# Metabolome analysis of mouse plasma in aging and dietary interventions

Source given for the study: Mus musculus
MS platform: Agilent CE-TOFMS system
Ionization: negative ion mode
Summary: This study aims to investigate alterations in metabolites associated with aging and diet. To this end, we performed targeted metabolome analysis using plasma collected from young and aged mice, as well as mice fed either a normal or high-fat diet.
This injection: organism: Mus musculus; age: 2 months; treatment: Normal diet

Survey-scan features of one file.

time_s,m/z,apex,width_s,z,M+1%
848,61.117,2.7e3,4,-,-
848,123.993,1.9e3,17,-,-
848,118.362,1.9e3,7,-,-
848,118.831,1.7e3,13,-,-
848,121.701,1.4e3,3,-,-
850,58.891,4.0e3,7,-,-
850,118.767,1.6e3,3,-,-
851,120.248,5.6e3,4,-,-
851,137.037,2.1e3,9,-,-
851,118.932,1.8e3,6,-,-
852,118.172,1.9e3,7,-,-
852,121.559,1.7e3,5,-,-
852,121.855,1.4e3,11,-,-
853,92.291,3.4e3,5,-,-
853,94.991,2.0e3,32,-,-
853,124.035,1.9e3,3,-,-
853,65.997,1.5e3,11,-,-
853,62.066,1.3e3,9,-,-
854,60.880,2.6e3,5,-,-
854,118.653,1.8e3,5,-,-
855,120.638,3.2e3,4,-,-
855,106.025,1.9e3,16,-,-
855,118.970,1.6e3,5,-,-
856,59.954,7.5e3,5,-,-
856,120.306,5.0e3,4,-,-
856,92.425,2.4e3,4,-,-
857,115.038,2.3e3,13,-,-
858,60.166,6.8e3,11,-,-
858,124.040,1.8e3,7,-,-
858,58.918,3.9e3,4,-,-
858,60.908,2.5e3,7,-,-
860,118.059,1.9e3,7,-,-
860,60.184,6.7e3,11,-,-
861,120.996,2.5e3,7,-,-
861,118.261,1.9e3,4,-,-
862,119.885,7.0e3,6,-,-
862,58.941,4.6e3,4,-,-
862,60.690,3.1e3,7,-,-
862,118.431,1.8e3,7,-,-
862,60.948,2.6e3,4,-,-
862,118.305,1.9e3,5,-,-
862,72.996,1.7e3,25,-,-
862,682.028,1.4e3,91,-,-
864,89.024,2.8e3,7,-,-
864,61.340,2.0e3,5,-,-
865,92.402,2.5e3,9,-,-
865,61.650,1.7e3,7,-,-
866,118.660,1.7e3,5,-,-
867,58.686,4.1e3,5,-,-
867,58.766,4.1e3,3,-,-
867,92.336,3.0e3,4,-,-
867,122.041,2.5e3,5,-,-
868,58.847,4.0e3,5,-,-
868,120.242,5.4e3,7,-,-
868,58.744,4.0e3,5,-,-
868,60.917,2.7e3,5,-,-
868,106.021,2.1e3,5,-,-
869,188.984,2.3e3,9,-,-
869,121.303,2.0e3,5,-,-
869,65.998,1.5e3,8,-,-
870,60.342,5.0e3,5,-,-
870,120.458,4.3e3,8,-,-
870,121.201,2.3e3,6,-,-
870,121.431,1.9e3,5,-,-
870,60.935,2.6e3,6,-,-
871,58.945,4.5e3,5,-,-
871,92.285,4.0e3,5,-,-
871,61.646,1.5e3,8,-,-
872,60.790,2.9e3,6,-,-
872,194.983,2.9e3,10,-,-
872,92.469,2.1e3,7,-,-
872,118.463,1.9e3,4,-,-
872,118.438,1.8e3,4,-,-
872,92.637,1.5e3,5,-,-
872,120.172,7.4e3,9,-,-
872,120.414,4.4e3,5,-,-
872,60.726,3.0e3,5,-,-
872,89.027,2.7e3,31,-,-
873,155.003,2.7e3,177,-,-
874,118.248,1.9e3,6,-,-
874,106.025,1.9e3,24,-,-
874,123.993,1.8e3,24,-,-
875,122.041,2.8e3,5,-,-
875,124.035,1.9e3,6,-,-
876,118.932,1.7e3,11,-,-
876,121.598,1.5e3,5,-,-
876,65.997,1.3e3,7,-,-
877,92.559,1.8e3,3,-,-
878,144.995,2.7e3,90,-,-
878,118.970,1.8e3,5,-,-
878,92.615,1.5e3,5,-,-
878,152.063,1.5e3,5,-,-
878,66.001,1.4e3,13,-,-
879,60.260,5.6e3,5,-,-
879,121.932,1.4e3,6,-,-
880,120.172,7.0e3,4,-,-
880,92.268,3.6e3,9,-,-
880,61.810,1.4e3,3,-,-
881,119.987,6.2e3,5,-,-
881,60.491,3.9e3,7,-,-
881,121.681,1.5e3,5,-,-
881,103.036,1.4e3,8,-,-
882,120.235,5.6e3,7,-,-
882,118.197,2.0e3,7,-,-
882,61.089,3.0e3,5,-,-
884,58.945,4.6e3,6,-,-
884,120.702,3.1e3,6,-,-
884,118.261,1.9e3,4,-,-
884,59.908,8.1e3,5,-,-
884,60.166,6.9e3,20,-,-
884,92.313,3.4e3,20,-,-
884,294.981,2.4e3,47,-,-
884,61.673,1.6e3,6,-,-
885,94.017,4.2e3,6,-,-
885,92.541,2.0e3,6,-,-
886,60.346,4.9e3,6,-,-
886,92.649,1.4e3,5,-,-
886,72.995,1.4e3,21,-,-
887,65.998,1.3e3,5,-,-
888,59.949,7.4e3,12,-,-
888,60.247,5.8e3,7,-,-
888,62.024,2.7e3,7,-,-
888,92.403,2.5e3,7,-,-
888,61.582,1.6e3,9,-,-
888,62.048,1.4e3,7,-,-
888,121.855,1.4e3,5,-,-
888,103.040,3.4e3,11,-,-
888,60.627,3.4e3,6,-,-
888,61.554,1.7e3,6,-,-
888,61.833,1.4e3,7,-,-
889,60.858,2.7e3,8,-,-
890,123.990,1.7e3,13,-,-
890,91.036,1.6e3,7,-,-
890,121.694,1.6e3,7,-,-
890,77.023,1.3e3,3,-,-
890,118.963,1.7e3,8,-,-
891,58.847,4.4e3,5,-,-
891,94.015,4.3e3,9,-,-
892,60.265,5.7e3,3,-,-
892,60.663,3.3e3,3,-,-
892,61.317,2.2e3,5,-,-
892,96.973,1.7e3,8,-,-
892,194.988,3.3e3,21,-,-
893,61.263,2.1e3,4,-,-
894,58.936,4.8e3,9,-,-
894,58.553,3.1e3,7,-,-
894,65.997,1.4e3,17,-,-
894,60.166,6.7e3,7,-,-
894,118.059,1.8e3,6,-,-
895,120.983,2.3e3,3,-,-
895,61.563,1.7e3,5,-,-
896,106.021,1.8e3,7,-,-
896,194.983,3.0e3,11,-,-
897,60.373,4.7e3,5,-,-
897,61.372,2.1e3,9,-,-
897,344.982,1.6e3,5,-,-
898,118.830,1.6e3,9,-,-
899,120.849,2.8e3,6,-,-
899,344.976,1.7e3,34,-,-
899,96.973,1.7e3,14,-,-
900,120.485,4.1e3,9,-,-
901,94.015,4.3e3,5,-,-
901,92.425,2.6e3,5,-,-
902,94.995,1.7e3,3,-,-
902,73.030,1.4e3,51,-,-
903,129.053,5.5e3,11,-,-
903,58.851,4.0e3,6,-,-
903,62.027,2.4e3,12,-,-
903,92.710,1.4e3,4,-,-
903,61.121,2.6e3,3,-,-
903,61.632,1.6e3,7,-,-
903,121.803,1.4e3,5,-,-
905,60.428,4.3e3,5,-,-
905,118.078,1.9e3,9,-,-
905,118.413,1.9e3,7,-,-
905,124.035,1.9e3,9,-,-
905,128.035,4.4e3,9,-,-
906,118.178,2.1e3,3,-,-
906,118.958,1.6e3,9,-,-
907,94.018,4.2e3,3,-,-
907,61.226,2.2e3,5,-,-
907,118.615,1.7e3,5,-,-
908,212.001,5.6e3,11,-,-
908,124.040,1.8e3,13,-,-
909,60.473,4.2e3,4,-,-
909,131.036,1.8e3,13,-,-
909,120.172,7.1e3,14,-,-
909,60.654,3.3e3,6,-,-
909,60.962,2.3e3,5,-,-
911,66.001,1.4e3,8,-,-
912,61.203,2.4e3,3,-,-
913,294.981,2.4e3,69,-,-
913,60.908,2.4e3,3,-,-
914,120.842,2.6e3,5,-,-
915,92.548,1.8e3,7,-,-
915,77.023,1.5e3,14,-,-
915,121.842,1.3e3,4,-,-
915,58.971,4.2e3,9,-,-
915,61.490,2.1e3,7,-,-
916,60.184,7.0e3,18,-,-
